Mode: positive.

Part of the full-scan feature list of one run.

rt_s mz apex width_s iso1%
2051 457.3 8.5e5 61 -
2057 467.8 1.2e6 52 -
2057 543.1 1.0e6 52 -
2077 478.6 4.5e5 49 -
2089 1036.8 5.5e5 44 -
2121 373.0 4.4e5 67 -
2187 421.9 1.5e7 62 28
2187 842.6 7.9e5 76 52
2196 448.5 8.8e5 71 -
2213 422.5 5.0e6 48 -
2215 441.0 4.8e5 82 -
2221 515.4 4.4e5 74 -
2241 478.6 7.1e5 64 -
2244 436.5 4.4e5 31 -
2288 598.2 4.6e5 29 -
2293 429.0 5.2e6 71 -
2293 824.2 6.6e5 41 -
2298 823.5 1.6e6 33 8
2304 430.1 7.7e5 74 -
2340 586.5 8.7e5 30 52
2340 454.6 7.1e5 33 -
2345 586.8 1.0e6 47 45
2365 436.6 6.2e6 16 -
2365 594.8 7.4e5 28 -
2367 743.6 5.1e5 44 41
2370 436.0 2.1e7 38 13
2370 462.5 6.7e5 25 -
2373 447.0 5.0e5 24 -
2373 709.0 4.9e5 25 -
2373 482.6 4.7e5 41 -
2376 443.1 4.8e5 27 -
2376 451.0 4.3e5 38 -
2400 696.2 8.9e5 84 -
2403 721.6 7.2e5 55 43
2405 481.6 9.3e5 82 -
2411 464.0 1.4e7 60 -
2416 695.2 3.7e6 79 -
2419 476.5 4.4e5 93 -
2427 450.1 4.8e5 72 -
2441 446.5 1.4e6 85 -
2449 365.0 5.7e5 36 -
2465 350.9 9.7e5 60 20
2468 595.5 5.1e5 66 -
2477 594.8 9.0e5 33 -
2477 463.4 6.3e5 14 -
2482 393.4 5.3e5 58 -
2515 401.1 4.7e5 149 -
2520 383.9 5.1e5 36 -
2523 365.0 3.0e7 113 -
2523 425.2 4.2e5 18 -
2525 728.6 4.5e6 101 39
2525 367.1 5.5e5 84 -
2528 463.4 5.6e5 44 -
2531 464.4 5.3e5 25 -
2531 392.0 5.0e5 46 -
2534 391.4 9.8e5 63 -
2537 516.4 6.8e5 113 54
2551 458.3 4.3e5 39 -
2554 391.2 8.2e5 96 -
2568 366.0 2.8e6 80 -
2570 421.9 4.5e5 146 -
2576 366.6 1.3e6 32 -
2576 424.5 5.5e5 135 -
2579 629.6 4.6e5 129 -
2587 446.1 2.2e6 16 -
2587 594.8 1.3e6 47 -
2587 482.9 4.7e5 83 -
2594 595.8 4.3e5 38 -
2606 446.5 3.3e6 44 -
2606 372.9 5.4e5 12 -
2623 365.6 6.6e6 31 -
2651 473.3 5.1e5 36 -
2710 659.7 8.7e5 18 -
2716 457.7 5.0e5 64 -
2718 433.9 1.3e6 48 17
2721 632.1 3.2e6 70 -
2721 659.3 8.0e5 32 -
2721 660.1 5.6e5 50 36
2721 440.5 5.3e5 56 -
2721 481.6 4.9e5 22 -
2724 456.5 7.0e5 59 -
2726 438.9 3.4e6 59 -
2726 649.9 5.1e5 48 -
2729 631.1 1.9e7 62 -
2729 462.3 6.8e5 37 -
2729 458.2 4.6e5 13 -
2732 657.4 2.8e6 42 28
2732 481.3 8.8e5 40 38
2732 840.3 4.8e5 32 -
2732 451.4 4.4e5 51 -
2734 688.3 4.6e5 24 -
2737 650.3 5.9e5 34 -
2737 656.6 4.6e5 64 -
2742 815.1 9.6e5 18 15
2744 633.8 5.1e5 31 -
2747 393.4 9.9e5 64 -
2747 394.0 5.5e5 48 31
2747 463.3 4.8e5 30 -
2752 440.0 7.0e5 28 -
2755 481.7 5.0e5 25 -
2772 438.2 4.8e5 19 -
2774 531.0 4.4e5 44 -
2782 439.8 4.5e5 28 -
2785 630.9 4.0e6 19 -
2794 738.8 4.8e5 53 -
2808 534.3 4.3e5 25 -
2830 365.6 4.8e5 130 -
2849 534.5 2.7e6 64 -
2858 581.7 5.8e5 23 -
2858 659.7 5.0e5 23 -
2858 374.4 5.0e5 73 -
2861 535.1 1.3e6 56 27
2866 581.2 9.5e5 28 -
2883 581.5 9.5e5 17 31
2894 535.1 7.6e5 20 -
2946 645.2 4.7e5 49 -
3010 581.8 7.9e5 35 -
3016 581.4 1.1e6 55 -
3016 686.1 7.6e5 51 24
3021 675.1 4.5e5 34 -
3024 580.9 4.7e5 23 -
3033 686.8 7.3e5 31 24
3084 709.2 6.4e5 34 35
3093 464.4 1.4e6 37 10
3101 619.0 7.0e5 17 33
3107 415.3 6.8e5 37 -
3107 548.9 6.2e5 48 27
3110 425.0 4.6e5 43 -
3118 553.4 1.1e6 45 -
3118 618.7 4.9e5 14 29
3121 471.7 4.6e5 43 31
3138 540.8 6.5e5 29 -
3162 582.2 5.2e5 29 -
3211 540.2 5.9e5 17 -
3222 684.6 5.8e5 40 39
3251 554.6 5.4e5 44 -
3257 540.0 5.2e5 37 -
3280 648.6 6.0e5 23 41
3283 548.5 6.3e5 17 -
3288 675.4 1.1e6 141 -
3288 554.3 5.6e5 48 -
3288 630.6 4.6e5 23 -
3291 548.8 7.1e5 55 -
3294 547.5 9.9e5 33 -
3297 549.4 5.8e5 34 -
3310 540.6 1.2e6 216 -
3316 576.4 3.5e6 31 -
3319 575.6 2.5e6 26 -
3324 576.0 5.0e6 37 -
3327 593.4 5.3e5 29 60
3330 539.9 4.7e5 20 -
3339 674.7 4.5e5 19 -
3341 765.2 1.1e6 33 -
3341 528.0 5.7e5 36 -
3344 510.6 4.6e6 36 -
3344 764.8 8.1e5 31 78
3355 523.8 4.9e5 31 -
3355 680.3 4.3e5 36 -
3364 758.6 9.2e5 50 -
3364 679.5 4.3e5 48 -
3370 510.1 6.6e5 12 -
3404 385.9 6.3e5 44 -
3419 675.2 7.8e5 82 -
3424 540.6 8.5e5 111 -
3471 675.5 7.6e5 111 -
3483 548.1 4.4e5 32 -
3489 580.2 5.7e5 29 -
3489 553.5 4.9e5 43 -
3509 547.7 4.4e5 55 -
3515 766.7 7.9e5 68 -
3523 529.3 5.1e5 80 -
3531 767.2 8.7e5 34 -
3543 759.2 5.9e5 42 26
3543 523.9 4.6e5 54 -
3552 758.6 8.4e5 48 38
3568 505.6 7.1e5 34 -
3579 830.8 4.9e5 37 -
3579 572.0 4.6e5 49 -
3583 554.4 2.2e6 37 -
3586 553.2 4.3e5 53 -
3600 554.9 8.8e5 24 -
3615 514.1 4.3e5 38 -
3642 558.7 4.4e5 36 -
3663 463.1 5.4e5 50 47
3663 545.0 5.4e5 38 -
3666 421.2 1.1e6 34 -
3672 631.2 6.3e5 34 27
3674 505.2 1.3e6 37 14
3709 510.6 4.3e5 35 -
3715 756.7 1.1e6 69 -
3720 574.3 1.0e6 28 -
3723 563.5 7.9e5 20 -
3723 765.1 5.7e5 37 -
3726 575.0 4.3e5 39 56
3743 563.7 1.2e6 40 -
3748 757.7 8.6e5 63 -
3748 522.6 5.1e5 41 -
3753 536.9 4.5e5 25 -
3758 682.0 5.1e5 33 -
3758 599.1 4.8e5 28 -
